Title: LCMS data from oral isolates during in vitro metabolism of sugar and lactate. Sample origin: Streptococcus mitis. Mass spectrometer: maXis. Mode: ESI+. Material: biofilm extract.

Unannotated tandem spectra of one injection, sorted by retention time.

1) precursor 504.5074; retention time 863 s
59.9316	10
120.9960	15
177.1227	9
226.9540	15
232.0735	13
242.9149	12
265.9887	18
303.9311	9
320.8617	12
321.8480	10
371.3508	10
386.8579	11
388.8529	12
392.8741	10
418.1883	10
422.9718	12
433.3161	17
437.2182	8
438.2560	16
439.1563	9
462.3688	8
462.9895	15
465.3693	8
467.3119	10
485.3939	11
488.5111	14
500.5010	10
501.3440	13
501.4320	9
501.5042	18
501.6905	8
502.3537	17
502.3861	12
502.4530	11
502.5110	12
504.5089	100

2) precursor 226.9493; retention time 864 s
90.9776	48
97.1006	37
111.0808	69
139.0776	31
139.1480	40
158.0997	41
158.9661	100
167.1467	50
167.1853	47
182.0917	31
183.1033	36
184.0926	36
184.2066	42
185.1120	37
208.1740	30
209.1658	29
210.1052	33
211.1399	47
225.1375	70
225.1976	27

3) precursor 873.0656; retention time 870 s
135.0119	17
150.1286	100
156.1337	14
158.9690	17
200.9552	17
212.1030	14
226.9496	31
243.9394	14
248.0252	14
270.9758	26
301.2030	13
326.8802	14
336.9269	13
342.8709	13
343.0405	14
362.9264	24
393.9120	16
409.1575	14
430.9181	25
469.9267	13
498.8946	20
546.5082	15
563.8157	14
598.8420	14
667.8176	14
670.3401	15
726.4852	13
734.8128	20
736.8967	13
786.3440	14
789.5227	13
796.8260	16
851.8044	13
869.7189	30
870.6853	13
873.0677	24

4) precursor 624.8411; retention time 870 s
125.9940	5
135.0020	8
150.1305	9
158.9647	9
184.9710	4
216.9255	7
226.9477	17
245.9297	5
247.9438	6
249.9944	5
264.9930	7
269.9235	5
286.9405	5
306.9325	5
336.9421	5
352.8958	13
354.0418	6
354.8912	6
362.9270	8
376.8204	4
393.9769	7
411.9786	5
413.9661	5
421.8986	5
458.9897	5
477.9888	7
490.8591	4
492.5581	7
540.0023	9
540.9255	5
558.0072	5
582.4253	5
621.4316	7
622.0291	100
623.0325	24
623.1273	5

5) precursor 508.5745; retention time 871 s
107.9679	4
117.0281	2
135.0013	4
158.9637	6
164.1428	4
200.9447	3
216.9175	6
226.2085	4
226.9529	3
234.8808	4
254.2737	4
256.2925	5
265.9533	4
270.3108	5
282.3018	3
284.2949	4
302.9847	5
440.2365	4
464.5273	4
465.2997	4
465.5273	3
466.9497	3
468.9818	3
481.2538	3
492.5397	3
503.9922	2
505.2574	3
505.3066	5
505.4945	4
505.8346	3
506.2555	2
506.5739	6
508.5746	100

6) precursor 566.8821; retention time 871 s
158.9625	100
176.1474	9
199.0870	12
216.9190	9
226.8705	9
226.9501	85
230.9263	16
240.2306	8
243.9462	16
254.2785	11
256.2451	12
265.9630	9
279.2006	10
280.7190	8
282.2717	12
289.8960	9
294.9300	31
296.3459	10
296.9115	16
304.9553	14
309.2488	10
324.3629	9
344.8602	8
362.9222	82
363.9284	13
364.9222	12
395.3747	11
430.9093	43
431.9073	11
432.9634	9
498.8983	22
505.3245	9
520.5786	13
525.3195	13
564.6111	16
565.3159	10

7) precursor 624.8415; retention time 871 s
129.9823	7
142.9945	8
150.1285	21
158.9626	15
164.9572	7
170.0078	8
185.9508	9
203.9861	8
204.9714	7
226.9484	13
274.9272	8
292.9203	7
312.0339	8
330.9952	7
331.9487	12
332.9372	7
354.8969	14
362.9258	12
371.9606	7
393.9661	10
413.9780	11
420.8788	16
430.9182	8
455.9805	16
456.9873	7
475.9902	11
477.9717	8
478.9865	7
511.3597	8
540.0051	23
540.9893	7
558.0068	17
622.0209	100
622.1864	8
622.4991	7
623.0273	15
